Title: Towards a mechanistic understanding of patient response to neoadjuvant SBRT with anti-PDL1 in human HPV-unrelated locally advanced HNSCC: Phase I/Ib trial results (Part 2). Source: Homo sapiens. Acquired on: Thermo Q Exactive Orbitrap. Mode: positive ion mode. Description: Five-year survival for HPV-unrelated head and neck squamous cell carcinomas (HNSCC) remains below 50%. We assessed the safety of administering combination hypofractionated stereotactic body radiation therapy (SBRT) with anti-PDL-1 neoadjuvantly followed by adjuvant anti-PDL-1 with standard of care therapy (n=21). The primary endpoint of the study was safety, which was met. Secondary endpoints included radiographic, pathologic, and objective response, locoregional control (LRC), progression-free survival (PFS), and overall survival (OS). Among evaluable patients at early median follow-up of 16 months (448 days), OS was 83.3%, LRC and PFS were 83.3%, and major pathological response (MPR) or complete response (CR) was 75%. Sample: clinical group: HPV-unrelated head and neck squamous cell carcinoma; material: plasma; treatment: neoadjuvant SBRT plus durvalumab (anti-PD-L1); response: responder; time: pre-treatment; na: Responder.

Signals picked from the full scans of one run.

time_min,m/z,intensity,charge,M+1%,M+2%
1.83,94.045,2.6e5,-,-,-
1.83,190.979,2.4e5,-,-,-
1.83,74.096,2.3e5,-,-,-
1.83,213.983,2.1e5,-,-,-
1.83,398.326,2.1e5,-,-,-
1.83,181.988,2.0e5,-,-,-
1.83,178.991,2.0e5,-,-,-
1.83,380.255,1.8e5,-,-,-
1.83,228.007,1.8e5,-,-,-
1.83,176.953,1.7e5,-,-,-
1.83,255.158,1.7e5,-,-,-
1.83,195.101,1.7e5,-,-,-
1.83,312.216,1.6e5,-,-,-
1.83,313.162,1.6e5,-,-,-
1.83,208.015,1.5e5,-,-,-
1.83,172.975,1.4e5,-,-,-
1.83,192.976,1.4e5,-,-,-
1.83,182.022,1.3e5,-,-,-
1.83,144.957,1.3e5,-,-,-
1.83,69.045,1.3e5,-,-,-
1.83,291.179,1.2e5,-,-,-
1.83,271.153,1.2e5,-,-,-
1.83,150.996,1.2e5,-,-,-
1.83,152.995,1.2e5,-,-,-
1.83,130.522,1.1e5,-,-,-
1.83,219.976,1.1e5,-,-,-
1.83,269.042,1.1e5,-,-,-
1.83,177.952,1.1e5,-,-,-
1.83,113.071,8.7e4,-,-,-
1.83,142.991,8.5e4,-,-,-
1.83,633.808,8.1e4,-,-,-
1.83,117.091,7.3e4,-,-,-
1.83,125.071,7.3e4,-,-,-
1.83,165.983,7.0e4,-,-,-
1.83,149.988,6.4e4,-,-,-
1.83,143.959,6.1e4,-,-,-
1.83,109.101,5.6e4,-,-,-
1.83,162.984,5.4e4,-,-,-
1.83,293.097,5.2e4,-,-,-
1.83,184.133,4.6e4,-,-,-
1.84,181.086,1.9e5,-,-,-
1.84,109.022,1.7e5,-,-,-
1.84,259.117,1.6e5,-,-,-
1.84,137.096,1.3e5,-,-,-
1.84,270.040,1.3e5,-,-,-
1.84,200.070,1.3e5,-,-,-
1.84,209.013,1.1e5,-,-,-
1.84,108.023,9.8e4,-,-,-
1.84,103.050,8.6e4,-,-,-
1.84,294.154,8.5e4,-,-,-
1.84,382.271,6.2e4,-,-,-
1.84,125.096,6.0e4,-,-,-
1.84,251.185,1.2e5,-,-,-
1.84,356.264,9.9e4,-,-,-
1.84,400.290,9.4e4,-,-,-
1.84,299.110,9.2e4,-,-,-
1.84,488.342,7.3e4,-,-,-
1.84,249.096,5.0e4,-,-,-
1.85,85.065,2.4e5,-,-,-
1.85,444.316,1.2e5,-,-,-
1.85,81.070,9.2e4,-,-,-
1.85,315.180,8.6e4,-,-,-
1.85,145.122,7.9e4,-,-,-
1.85,328.084,4.1e5,-,-,-
1.85,137.132,3.5e5,-,-,-
1.85,513.246,2.9e5,-,-,-
1.85,244.011,2.5e5,-,-,-
1.85,587.813,1.8e5,-,-,-
1.85,471.277,1.4e5,-,-,-
1.85,271.078,1.3e5,-,-,-
1.85,578.140,1.3e5,-,-,-
1.85,164.546,1.3e5,-,-,-
1.85,299.127,1.1e5,-,-,-
1.85,336.078,1.1e5,-,-,-
1.85,615.779,1.1e5,-,-,-
1.85,246.006,9.0e4,-,-,-
1.85,327.086,8.8e4,-,-,-
1.85,290.055,8.8e4,-,-,-
1.85,135.117,8.0e4,-,-,-
1.85,327.076,7.6e4,-,-,-
1.85,116.070,7.1e4,-,-,-
1.85,143.107,6.7e4,-,-,-
1.85,303.101,6.5e4,-,-,-
1.85,95.085,6.2e4,-,-,-
1.86,169.122,3.1e5,-,-,-
1.86,520.340,3.0e5,1,43,-
1.86,514.185,2.9e5,-,-,-
1.86,527.182,2.8e5,-,-,-
1.86,482.295,2.8e5,-,-,-
1.86,133.101,2.7e5,-,-,-
1.86,482.323,2.4e5,1,31,-
1.86,170.081,1.8e5,-,-,-
1.86,525.182,1.7e5,-,-,-
1.86,252.112,1.7e5,-,-,-
1.86,277.101,1.7e5,-,-,-
1.86,615.844,1.7e5,-,-,-
1.86,526.183,1.7e5,-,-,-
1.86,166.045,1.4e5,-,-,-
1.86,546.354,1.4e5,-,-,-
1.86,161.096,1.4e5,-,-,-
